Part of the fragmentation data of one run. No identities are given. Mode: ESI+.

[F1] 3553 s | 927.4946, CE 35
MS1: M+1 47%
910.8045 100
798.1606 51
913.8732 49
699.4844 41
481.1783 37
849.6902 33
810.8374 28
650.3384 28
588.3898 26
442.4318 25
704.0781 25
547.1511 24
665.5015 23
619.2422 23
821.0982 23
762.9575 22
907.3404 20
600.4406 20

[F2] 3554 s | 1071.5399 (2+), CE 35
1932.1495 100
1989.2238 90
1957.9359 85
1994.8508 71
1972.0536 48
1969.4080 47
1996.0168 42
1870.2356 36
1993.4603 26
1894.0076 22
1934.9724 22
1939.4017 19
1783.6029 16
1933.1749 16
1973.9592 14
1800.5626 11
1904.1178 11
1971.2975 11

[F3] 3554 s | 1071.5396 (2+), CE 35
1995.0780 100
1993.4235 99
1982.7343 54
1895.5890 44
1990.6053 17
1957.8756 13
1999.7919 12
1994.1298 12
1930.2693 11
1879.6581 11
1942.0267 10
1972.9182 8
1855.2703 7
1992.6888 7
1875.6565 6
1913.4332 6
1998.6204 6
1925.9823 5

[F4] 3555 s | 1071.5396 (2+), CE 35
1936.9548 100
1942.4081 54
1952.1702 19
1970.1599 10
1985.6688 7
1906.0221 6
1909.3239 5
1924.1273 5
1810.2546 5
1996.2384 4
1999.1141 4

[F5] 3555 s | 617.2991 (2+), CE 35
599.4404 100
569.0096 22
709.1736 20
589.3193 19
690.3746 15
554.0546 15
585.2582 14
369.5090 13
413.2561 12
436.3467 11
501.2750 11
592.7160 10
1121.9661 10
482.7238 9
732.5528 9
578.9036 8
347.3822 8
504.1700 8

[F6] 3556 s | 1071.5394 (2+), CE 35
1946.9620 100
1931.6393 89
1987.6731 64
1988.6664 47
1965.4377 37
1971.5455 32
1966.0721 25
1907.0973 19
1954.2416 16
1894.7997 16
1997.9716 14
1897.8640 13
1942.3595 10
1986.2418 10
1963.2626 9
1848.8478 6
1660.3124 4
1837.2938 4

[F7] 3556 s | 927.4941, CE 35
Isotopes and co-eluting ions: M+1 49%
764.4121 100
835.2614 48
747.7242 44
551.9462 40
837.7763 38
701.3558 36
775.5278 34
634.2611 33
803.2604 32
700.3937 32
910.4257 31
752.6633 30
606.5560 30
705.3168 29
526.4886 29
607.5869 26
650.5273 26
813.2525 25

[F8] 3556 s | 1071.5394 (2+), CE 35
1973.1049 100
1998.8704 68
1957.2747 44
1991.2937 32
1994.3351 22
1990.2000 17
1976.2977 15
1939.1522 13
1971.5276 12
1896.6266 11
1982.1810 10
1988.1824 10
1975.5032 10
1933.0065 10
1965.5677 10
1854.2203 9
1916.9166 8
1996.0219 6

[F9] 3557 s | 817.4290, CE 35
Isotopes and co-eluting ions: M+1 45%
555.2835 100
527.2445 68
408.2213 35
652.4108 15
363.0963 13
410.0726 11
442.2629 11
263.1803 9
510.1904 9
799.4312 6
651.8002 5
260.9119 4

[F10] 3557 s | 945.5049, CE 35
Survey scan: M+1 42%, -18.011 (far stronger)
615.3676 100
439.3694 53
421.4207 39
457.2476 35
814.5055 25
927.4610 17
597.5895 16
794.0742 15
579.5284 13
871.7507 11
925.0823 10
909.7390 10
553.4154 9
752.3620 9
568.7108 9
589.1944 9
839.0710 9
933.9977 8

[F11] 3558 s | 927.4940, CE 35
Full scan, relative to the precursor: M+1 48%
763.4732 100
911.5157 81
798.4597 75
910.6311 73
764.5693 70
858.1674 69
666.6389 64
917.9874 58
810.6731 47
841.6776 42
916.6193 42
667.4661 40
685.4913 39
700.7398 37
903.4199 37
822.8526 33
538.3910 33
797.4018 33

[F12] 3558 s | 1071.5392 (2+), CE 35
1949.6897 100
1957.7458 87
1970.8865 66
1989.3561 23
1975.3383 23
1982.0385 14
1946.0836 11
1917.7062 10
950.2251 9
1940.1696 9
1899.0251 8
1961.7542 8
1931.5001 8
1969.6194 8
1988.4701 8
1968.8180 7
1993.2819 7
1022.1780 7

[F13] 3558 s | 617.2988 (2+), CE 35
599.4410 100
585.3173 40
608.5659 28
600.4536 26
486.2224 23
573.4462 21
369.0242 20
485.3715 20
762.3417 20
823.0123 18
567.8702 17
595.8315 16
391.3988 15
476.7624 15
537.0647 14
795.4203 14
543.6874 14
386.2953 12

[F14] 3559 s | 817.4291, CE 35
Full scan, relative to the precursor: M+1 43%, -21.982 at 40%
555.3048 100
527.2595 66
408.2061 35
652.3688 16
363.2515 15
410.3214 12
263.1255 10
799.5314 8
442.2114 6
261.1069 5
295.1923 5
266.9828 4
376.2913 4

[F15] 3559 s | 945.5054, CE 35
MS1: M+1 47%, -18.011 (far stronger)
615.2527 100
439.4273 83
814.4904 60
457.2160 59
597.6385 53
895.6464 34
813.5576 31
554.7082 30
927.2343 30
647.9175 30
411.4128 28
666.6923 27
397.2336 27
423.4712 26
667.3832 24
877.9911 22
741.0150 22
683.2635 22

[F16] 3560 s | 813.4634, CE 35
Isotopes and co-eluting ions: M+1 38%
615.3101 100
579.3094 48
439.4577 45
457.3033 35
456.5132 22
695.6078 21
694.2731 20
699.4186 18
655.0243 17
421.4015 15
682.3117 15
667.2707 15
597.5137 14
748.5834 14
583.6439 13
767.6850 13
582.7101 13
700.4706 13

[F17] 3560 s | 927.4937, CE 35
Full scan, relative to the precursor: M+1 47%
798.5258 100
910.7194 43
867.3421 34
911.4711 32
885.0423 30
667.3996 27
914.2017 26
828.2386 25
832.7861 24
797.3896 22
666.4178 18
552.3771 18
811.3029 17
486.2175 16
813.5530 16
754.5966 16
766.5536 15
668.2880 15

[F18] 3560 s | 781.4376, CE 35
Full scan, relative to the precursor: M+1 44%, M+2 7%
764.3215 100
616.0308 53
668.4397 52
622.1317 49
664.2750 42
354.3666 40
650.6682 38
740.3315 35
655.3627 31
594.5965 28
593.5648 26
732.6797 25
559.3465 24
653.5124 24
483.7692 23
669.2855 22
397.0771 16
722.4550 11

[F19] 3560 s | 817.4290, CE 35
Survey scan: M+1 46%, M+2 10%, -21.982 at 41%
555.1567 100
527.2214 71
408.2045 37
652.3962 23
363.1951 14
410.2411 14
263.2402 11
557.2859 11
510.2542 10
442.0278 8
799.3012 8
261.1856 7
523.3228 5
295.1580 5

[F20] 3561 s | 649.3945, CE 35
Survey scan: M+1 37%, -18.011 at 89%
631.3665 100
617.2324 52
605.2570 23
639.9150 22
566.3896 16
473.7285 15
508.4929 14
623.7589 13
460.1993 12
492.2924 12
606.0084 12
604.3808 11
385.3511 10
517.0259 10
637.6504 10
558.9467 10
487.5541 9
594.2422 9

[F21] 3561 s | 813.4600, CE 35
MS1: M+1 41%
615.3382 100
439.5214 54
457.3186 50
633.1022 22
597.3458 21
421.4123 19
579.4861 13
438.8868 11
381.3781 5

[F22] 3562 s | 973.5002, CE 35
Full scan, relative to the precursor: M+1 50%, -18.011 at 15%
841.6135 100
853.4453 44
955.4929 43
842.3095 42
898.4088 31
928.8052 29
742.9504 26
888.7742 26
616.4901 25
808.4190 23
729.4096 23
725.6943 22
954.8167 22
728.5315 21
840.3393 21
854.8932 20
542.2646 19
455.3948 19

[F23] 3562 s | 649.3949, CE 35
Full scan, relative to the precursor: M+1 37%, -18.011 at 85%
617.3410 100
631.3127 76
589.4767 70
632.0723 52
583.3903 39
599.3421 36
518.2836 26
392.3900 25
437.2015 25
567.0795 23
591.6494 21
599.9628 20
635.3391 19
640.1364 18
508.3739 17
603.3301 15
614.2045 15
440.2664 14

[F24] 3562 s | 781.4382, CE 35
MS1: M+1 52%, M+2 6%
668.4130 100
745.3261 93
752.7963 56
622.3708 44
402.2306 37
763.2791 34
691.5260 30
553.3969 27
398.2693 22
649.3939 20
650.1876 19
519.7344 19
599.9533 18
684.8397 17
490.1438 16
663.2701 15
306.1881 13
623.2700 11

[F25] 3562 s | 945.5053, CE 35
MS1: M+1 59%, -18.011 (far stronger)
832.2477 100
817.8480 70
700.5275 62
645.3629 61
765.5101 59
893.2195 52
762.2832 52
731.9327 47
838.5017 37
741.3736 35
922.5015 32
531.4587 31
912.6926 28
641.3670 27
900.5277 26
639.4019 18
692.7752 16
634.0112 13

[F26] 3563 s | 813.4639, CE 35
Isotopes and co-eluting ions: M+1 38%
695.4889 100
457.3109 63
682.1170 58
795.5674 41
579.6036 27
615.5236 24
439.3434 21
471.3896 21
654.8392 20
743.5824 19
597.0381 15
696.6464 15
669.0156 14
700.4327 14
614.8582 12
769.8312 12
769.2216 12
421.4504 10

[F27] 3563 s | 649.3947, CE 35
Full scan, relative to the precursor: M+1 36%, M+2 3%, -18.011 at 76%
640.1331 100
561.8234 52
636.9092 52
508.1723 49
631.5599 44
585.1907 41
578.0585 37
535.8201 36
381.3061 34
599.0604 31
598.3857 29
564.3293 27
502.8903 27
605.4553 26
551.2565 24
518.7568 24
500.3652 24
484.0662 23

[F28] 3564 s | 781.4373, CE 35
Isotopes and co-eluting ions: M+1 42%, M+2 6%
668.1180 100
759.0895 76
763.7117 36
605.6176 36
539.4134 30
715.3851 26
766.4606 24
764.4201 23
750.4191 21
709.3481 19
537.3070 18
616.6824 18
751.1935 18
455.6732 18
565.3768 18
696.0441 16
725.0639 15
682.3307 13

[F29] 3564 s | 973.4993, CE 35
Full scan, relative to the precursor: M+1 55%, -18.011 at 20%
894.5080 100
841.6291 99
860.8048 70
955.3918 70
842.5743 68
665.6879 60
455.4278 56
914.9058 54
769.6252 48
485.5624 43
751.1326 40
954.6473 35
881.9404 35
760.5355 30
777.0059 26
923.9451 26
661.3378 25
640.5178 24

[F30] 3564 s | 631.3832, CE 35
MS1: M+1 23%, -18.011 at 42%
599.3736 100
613.5065 64
612.8624 37
595.5449 30
493.8616 15
594.8730 15
512.3461 14
244.9298 14
571.9794 12
544.6028 11
547.3210 10
534.5181 9
373.2922 9
437.3615 9
515.4884 8
367.3431 8
384.1519 7
507.3301 7

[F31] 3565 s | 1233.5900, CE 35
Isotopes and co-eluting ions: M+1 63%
1217.4801 100
1195.8802 52
565.4409 30
1069.9375 28
520.4395 23
1103.8744 23
1066.0417 22
1218.3116 18
1121.1511 17
817.5900 15
1214.7927 15
872.7576 13
916.1663 13
1200.1948 12
631.3869 11
1021.6042 11
518.3759 10
1124.7003 9

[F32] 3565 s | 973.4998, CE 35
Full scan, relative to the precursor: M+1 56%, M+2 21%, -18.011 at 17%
933.4256 100
455.3087 45
692.3970 44
938.6653 29
780.7319 28
598.2516 28
771.4118 24
813.9091 23
460.6682 20
611.3544 20
562.1984 20
859.8089 19
826.6599 17
919.5036 14
694.6019 13
473.4418 13
746.7874 13
860.7197 12

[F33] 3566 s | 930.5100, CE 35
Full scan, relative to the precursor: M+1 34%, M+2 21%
799.6700 100
883.2387 99
897.7744 91
913.0510 86
864.2868 80
685.3848 72
849.3211 62
413.2838 61
916.8104 60
894.5516 52
911.8680 50
770.8970 42
595.5859 36
884.6035 32
587.3020 30
716.7315 29
658.2990 28
865.9832 28

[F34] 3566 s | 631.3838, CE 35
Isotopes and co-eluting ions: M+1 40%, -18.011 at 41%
613.0856 100
599.3405 45
613.9247 44
595.3433 42
419.9037 27
509.1376 25
616.1201 21
500.3602 21
567.0634 19
578.6271 18
610.6335 18
582.7747 17
517.2759 15
519.1008 15
431.1357 14
389.7231 14
485.5144 13
622.5644 13

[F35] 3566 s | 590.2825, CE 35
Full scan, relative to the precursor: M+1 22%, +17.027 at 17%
477.1738 100
572.2967 80
362.1913 76
562.3463 64
544.1365 36
262.9579 34
475.2010 33
344.2191 21
571.6207 21
328.2139 17
545.3531 15
458.8912 12
425.3181 12
235.2214 11
429.0571 10
317.1426 8
554.0482 8
397.2627 7

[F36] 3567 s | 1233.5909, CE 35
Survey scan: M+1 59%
1175.1663 100
1016.7673 42
1217.0476 41
544.1598 39
1124.0549 32
1194.3175 29
1216.0055 24
938.7999 24
1211.9839 22
1120.5850 22
954.6550 22
1015.6062 21
1006.1006 20
898.5051 17
1163.2017 16
1186.9348 14
1045.5891 10
745.4946 7

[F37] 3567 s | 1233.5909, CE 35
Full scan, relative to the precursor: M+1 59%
1137.0875 100
1073.7291 45
1174.3257 37
1216.3521 26
1168.7076 25
1117.2666 21
1016.2891 20
1047.4657 18
971.7378 17
959.7938 15
1027.5750 14
1212.7056 13
1189.3267 13
1025.0730 11
951.5188 11
904.8718 11
1076.0615 10
803.4410 9

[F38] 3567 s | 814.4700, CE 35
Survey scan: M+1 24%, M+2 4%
697.8273 100
622.3315 84
696.6482 77
796.6900 71
795.2793 54
701.5493 49
787.9396 48
683.1152 45
514.1105 35
668.5167 35
663.5115 34
541.5745 33
715.2906 32
464.7883 30
658.4715 22
442.6848 21
526.3836 20
786.2760 20

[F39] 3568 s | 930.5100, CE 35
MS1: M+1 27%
668.2012 100
781.2238 75
886.0990 57
913.0342 56
905.8056 48
909.4651 48
770.7299 43
880.3337 43
830.6574 42
798.9999 40
897.7322 40
799.6123 36
804.1458 36
670.2919 34
686.6157 29
662.3508 28
624.0807 26
911.8270 24

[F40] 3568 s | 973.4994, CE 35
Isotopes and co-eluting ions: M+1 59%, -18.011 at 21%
843.2980 100
956.8687 70
455.3002 69
696.3339 44
873.8784 39
712.3179 31
861.8318 31
961.5562 28
938.8003 27
831.5189 27
565.2401 27
860.6901 25
917.6071 25
730.5192 24
907.9573 23
955.8093 23
616.9874 22
887.7159 22

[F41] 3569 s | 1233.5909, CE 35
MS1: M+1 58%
1186.7100 100
1125.0476 93
1210.4332 65
917.7777 40
899.8021 38
1120.2375 37
1154.7170 35
1138.9788 32
614.5881 29
462.7488 28
731.2800 28
1144.5378 27
1056.7754 26
1014.4781 25
1038.2465 24
1214.6559 23
511.4008 22
778.6759 21

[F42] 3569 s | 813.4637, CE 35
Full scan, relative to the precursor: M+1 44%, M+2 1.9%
795.8516 100
796.5314 59
744.5592 55
797.4381 54
610.4294 48
655.1304 43
677.6203 40
697.6776 37
700.7999 36
786.4594 35
483.0686 35
525.4584 35
682.4937 33
768.4975 33
683.5247 33
701.4617 30
537.9241 26
695.8749 26

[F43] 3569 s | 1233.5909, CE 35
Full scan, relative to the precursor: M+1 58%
1216.0923 100
1119.5552 76
1069.6719 65
1122.2133 63
696.7906 59
1125.1816 54
932.6940 50
891.3087 48
1168.5867 48
1220.5796 45
897.5587 43
952.1722 33
971.1389 33
636.2426 31
825.8427 28
1029.5673 27
1105.6425 26
805.6996 26

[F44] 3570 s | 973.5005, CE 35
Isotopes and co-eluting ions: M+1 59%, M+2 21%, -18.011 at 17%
843.5078 100
730.0071 38
842.4040 38
455.4045 35
808.5194 30
955.7673 25
939.3237 25
678.8846 24
799.6727 23
712.4662 22
845.2578 21
825.6504 20
765.4595 17
519.3800 15
904.1101 13
728.3929 13
839.2435 12
559.1732 12

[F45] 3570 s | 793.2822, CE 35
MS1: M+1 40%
628.1170 100
600.0882 11
774.3534 11
487.2529 7
775.3051 7
679.4754 5
762.9946 4

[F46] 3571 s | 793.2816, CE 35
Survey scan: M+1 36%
628.3404 100
627.7277 71
600.0137 29
775.3701 21
679.6810 21
523.1628 19
771.2181 19
700.4295 15
774.3704 15
718.0513 14
733.6916 13
645.3270 11
674.7075 10
757.1691 9
699.5518 9
525.0881 8
487.0880 8
629.4446 7

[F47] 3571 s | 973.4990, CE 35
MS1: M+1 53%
843.3729 100
712.5392 61
955.4457 57
842.5142 54
730.4863 46
956.5513 39
906.2422 33
657.2188 30
802.4974 28
579.1884 28
729.6208 26
678.3149 18
736.6342 16
613.3115 16
824.4659 16
780.0103 16
926.5726 16
860.8824 15

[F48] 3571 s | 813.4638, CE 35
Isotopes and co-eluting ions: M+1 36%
696.7588 100
682.6415 72
622.4267 57
701.4827 36
668.3790 35
442.3766 34
775.5861 32
536.5540 30
526.6203 28
695.9302 23
457.2646 23
683.5422 23
541.2789 22
785.2461 21
545.8230 20
617.3825 18
615.7018 18
655.2811 18

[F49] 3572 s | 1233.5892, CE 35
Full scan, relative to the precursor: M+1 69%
1120.1450 100
1121.3403 99
1103.1501 98
1196.4271 92
1171.4841 83
953.3289 77
1217.0359 77
1144.3608 76
1174.2870 72
1200.7712 61
1201.9003 56
1104.4436 49
995.4584 48
1094.7007 46
1125.4874 46
986.5049 45
1159.5807 44
1105.2057 42

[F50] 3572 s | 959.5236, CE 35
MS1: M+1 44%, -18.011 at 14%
828.4476 100
941.1806 41
915.4406 21
863.6741 20
731.4667 16
937.5976 15
928.3035 15
715.2567 15
929.3217 15
871.8854 14
812.9093 14
497.4459 14
797.2265 14
729.1647 13
866.9273 12
896.1995 12
616.3264 11
879.5678 11

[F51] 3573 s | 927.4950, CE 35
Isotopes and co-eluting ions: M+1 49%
665.4638 100
812.4004 93
580.6061 77
804.6247 68
761.8246 57
739.3856 51
851.6652 50
795.2304 46
796.7125 45
637.2294 43
875.7263 40
603.6967 39
835.0853 35
827.2906 35
897.6041 34
582.1068 32
814.5206 31
880.0036 31

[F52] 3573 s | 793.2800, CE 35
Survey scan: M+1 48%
628.1829 100
600.1407 15
774.6894 7
522.7479 5
775.6966 4

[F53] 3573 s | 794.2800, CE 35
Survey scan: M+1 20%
680.1997 100
723.3807 94
557.9285 89
602.3598 88
629.2328 81
382.2157 75
567.2458 67
662.4299 66
686.5720 64
681.6193 57
349.3699 56
695.1219 54
706.8040 53
589.3257 49
438.3165 49
477.4596 48
776.5183 47
762.1526 46

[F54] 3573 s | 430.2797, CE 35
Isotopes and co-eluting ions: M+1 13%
412.2754 100
394.3206 49
376.3324 8
340.1463 6

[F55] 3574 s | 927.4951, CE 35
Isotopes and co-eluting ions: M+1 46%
795.8427 100
665.4600 83
915.1491 74
813.6405 34
655.4224 33
516.3074 32
551.1693 31
797.4661 26
683.3592 26
895.5300 25
889.4265 23
740.7247 23
829.9075 22
909.1217 21
781.7105 21
762.2974 20
510.1987 18
670.2495 17

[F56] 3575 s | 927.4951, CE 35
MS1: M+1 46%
699.5246 100
797.0783 94
698.6022 66
827.8270 64
813.6706 64
910.7779 63
907.5338 59
811.2593 59
537.0035 47
812.6003 46
684.1099 46
809.7034 42
857.9340 40
593.5963 38
487.5432 36
882.4730 36
911.9855 36
894.3385 33

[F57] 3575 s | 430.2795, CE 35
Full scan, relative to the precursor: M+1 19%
412.2595 100
394.2672 60
376.3588 8
340.3134 5

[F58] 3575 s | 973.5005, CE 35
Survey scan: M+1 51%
843.3647 100
844.3535 76
712.3627 52
730.3449 42
869.2492 40
960.7606 37
544.4183 35
935.7285 33
901.5239 28
809.9592 27
905.3175 23
945.2146 22
743.4436 21
526.0566 19
883.2583 18
715.5273 17
874.6619 17
956.3854 17

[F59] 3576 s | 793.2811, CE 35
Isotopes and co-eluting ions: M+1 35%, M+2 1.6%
680.7365 100
662.2693 70
628.3931 55
748.7726 35
768.4446 33
736.6836 31
780.6989 29
776.3336 25
420.9017 23
392.2466 22
529.2258 22
645.2783 20
749.5411 18
737.6680 18
664.1954 17
675.6077 16
775.5707 16
702.2960 16

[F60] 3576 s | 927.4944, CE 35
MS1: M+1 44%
812.2499 100
699.5793 68
852.5334 67
891.8575 65
665.3323 56
863.3568 49
796.3927 38
747.5414 33
683.4673 30
751.0833 29
681.5713 28
908.9481 28
919.9960 25
762.6050 23
708.9135 22
883.1038 21
910.6979 21
909.6656 21

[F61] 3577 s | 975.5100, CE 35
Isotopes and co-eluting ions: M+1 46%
844.4860 100
712.6057 83
956.3334 54
843.2391 51
957.6011 47
731.3995 47
713.5585 47
929.5414 44
963.6004 38
696.6248 38
679.2448 31
578.9642 29
956.9980 27
806.5651 27
899.2905 25
917.7875 24
544.0739 23
770.6121 21

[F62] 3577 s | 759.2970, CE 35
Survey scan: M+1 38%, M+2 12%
628.2409 100
741.3619 83
740.4744 48
722.7153 40
594.4442 27
566.0988 24
420.4520 23
657.4711 23
514.4667 19
295.3300 19
453.1904 19
713.3974 18
742.5798 18
687.6064 17
615.2205 16
636.6063 16
496.2596 16
593.3485 15

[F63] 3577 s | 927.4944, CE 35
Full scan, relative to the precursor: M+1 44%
914.4363 100
683.3545 57
910.3712 54
812.4717 53
665.1706 50
714.5232 48
684.2258 45
700.3464 43
797.5437 42
778.6854 42
882.5576 41
650.4805 40
831.9404 38
575.7814 37
895.6641 37
795.3555 32
871.9931 32
754.8844 31

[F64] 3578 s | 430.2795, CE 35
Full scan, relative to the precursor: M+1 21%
412.4016 100
394.2297 55
411.7887 11
340.3350 8
421.0741 6
384.2393 5
376.1177 5

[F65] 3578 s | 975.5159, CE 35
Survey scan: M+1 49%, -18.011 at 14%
731.4123 100
844.5593 99
843.4626 91
901.6110 79
861.5848 75
862.7715 73
809.6289 68
906.9667 59
860.2125 58
787.1320 49
825.0966 45
712.2879 43
858.6115 40
797.4681 38
847.9349 37
780.5913 36
791.5386 32
456.4713 31

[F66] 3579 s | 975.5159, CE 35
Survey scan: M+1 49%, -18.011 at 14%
615.3375 100
457.2233 79
964.7863 66
854.5189 44
751.0698 42
877.2096 41
857.9055 41
845.5326 40
616.4479 37
809.9568 35
713.6002 35
826.2223 33
870.1597 33
744.5908 32
949.6452 32
844.3065 32
597.5186 31
731.3416 31

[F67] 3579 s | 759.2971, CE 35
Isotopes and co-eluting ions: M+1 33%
628.1089 100
358.1210 9
600.0688 9
741.2356 9
453.1226 7
489.0928 4

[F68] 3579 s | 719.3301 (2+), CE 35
588.4653 100
460.2947 83
701.6636 81
683.4291 79
573.3973 74
974.9321 65
563.1874 60
956.2254 55
540.1472 45
1044.6757 43
649.8948 40
673.4279 38
854.5920 37
822.3604 36
910.5558 34
487.2864 32
560.5995 32
808.3249 29

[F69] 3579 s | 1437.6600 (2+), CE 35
1993.9391 100
1912.5900 64
1993.0837 58
1995.1898 54
1944.1956 35
1968.2157 32
1974.5658 31
1990.1820 28
1999.4436 22
1877.3190 21
1981.5731 20
1958.0680 12
1969.3386 11
1997.2294 11
1980.9197 10
1991.2596 10
1920.0237 9
1891.2247 9

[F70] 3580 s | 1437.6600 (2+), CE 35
1992.9895 100
1937.3939 97
1989.6901 78
1910.7233 69
1980.5004 50
1981.9031 45
1958.8143 40
1991.8969 38
1995.3782 35
1862.2125 19
1895.2166 18
1885.9218 18
1949.9202 16
1945.5529 15
1946.6578 15
1951.6200 12
1998.9679 12
1973.2740 11

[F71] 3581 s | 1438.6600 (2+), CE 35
1967.0580 100
1982.4250 68
1995.0754 61
1952.7821 52
1968.5475 43
1870.9069 20
1928.5721 19
1862.7123 19
1850.2506 17
1961.4464 14
1978.9685 13
1991.4310 13
1979.8801 12
1954.1302 11
1971.3562 9
1951.8992 7
1959.8119 6
1964.7527 5

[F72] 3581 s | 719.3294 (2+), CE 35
700.5757 100
835.1294 86
698.9647 78
701.6498 66
460.3810 65
613.3999 53
573.3997 50
710.1485 47
400.5630 45
691.3719 45
553.5682 44
754.0275 42
547.4146 41
841.9758 37
638.6788 37
1335.4559 36
347.1047 31
654.6436 31

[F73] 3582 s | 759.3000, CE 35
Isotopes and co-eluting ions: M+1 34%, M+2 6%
466.4578 100
741.4242 86
628.3818 85
696.5341 75
713.5545 59
291.1077 58
637.7297 57
594.2455 53
549.4634 50
438.3690 47
483.4996 46
408.4409 44
464.9343 44
699.4478 42
646.4968 35
453.2763 24
489.3912 22
603.4339 20

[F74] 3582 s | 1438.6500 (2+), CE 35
1925.7927 100
1948.6351 65
1961.0182 65
1970.8224 64
1997.8894 64
1983.8337 59
1979.8440 45
1994.4065 42
1971.5793 28
1946.4324 28
1902.9901 25
1985.3666 21
1957.5452 20
1939.6614 20
1966.1981 19
1940.9417 17
1986.6732 11
1968.8069 11

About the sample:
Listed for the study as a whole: food metagenome, blank sample
Instrument: LTQ-FT (Thermo Fisher Scientific)
Sample: organism: food metagenome; food: Natto
Data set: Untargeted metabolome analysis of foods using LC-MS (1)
